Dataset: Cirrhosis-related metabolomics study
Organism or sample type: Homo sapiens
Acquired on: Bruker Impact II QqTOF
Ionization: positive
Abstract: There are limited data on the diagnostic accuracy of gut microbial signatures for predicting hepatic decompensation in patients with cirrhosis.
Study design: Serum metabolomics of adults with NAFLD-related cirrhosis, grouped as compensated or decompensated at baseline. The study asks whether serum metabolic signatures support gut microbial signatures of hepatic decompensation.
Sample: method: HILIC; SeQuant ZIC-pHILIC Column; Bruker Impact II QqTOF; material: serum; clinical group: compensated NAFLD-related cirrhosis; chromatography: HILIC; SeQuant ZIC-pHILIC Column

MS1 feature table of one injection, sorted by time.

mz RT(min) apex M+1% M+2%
315.232 22.85 9.9e2 - -
329.210 22.89 7.0e2 - -
98.975 22.90 1.7e3 - -
173.984 22.94 5.3e2 - -
116.986 22.95 6.0e2 - -
235.047 23.04 5.4e2 - -
140.068 23.04 5.8e2 - -
329.208 23.05 6.2e2 - -
173.984 23.05 5.4e2 - -
125.071 23.07 5.7e2 - -
116.986 23.09 6.0e2 - -
235.048 23.14 4.3e2 - -
177.007 23.15 6.8e2 - -
305.967 23.17 5.7e2 - -
175.028 23.23 8.9e2 - -
143.054 23.27 6.8e2 - -
329.209 23.27 6.0e2 - -
140.068 23.29 5.1e2 - -
177.006 23.29 6.8e2 - -
305.966 23.31 6.2e2 - -
235.048 23.31 6.0e2 - -
132.101 23.37 6.8e2 - -
173.984 23.37 6.4e2 - -
157.017 23.42 1.2e3 - -
143.054 23.43 8.1e2 - -
125.071 23.43 5.5e2 - -
116.986 23.43 4.7e2 - -
126.054 23.44 4.3e2 - -
173.985 23.46 4.2e2 - -
163.018 23.48 7.1e2 - -
305.966 23.48 7.5e2 - -
140.068 23.48 5.6e2 - -
217.038 23.49 8.4e2 - -
235.048 23.50 6.5e2 - -
128.070 23.51 6.1e2 - -
219.052 23.51 6.0e2 - -
132.102 23.51 5.1e2 - -
329.211 23.52 6.2e2 - -
126.055 23.55 5.8e2 - -
173.984 23.57 5.0e2 - -
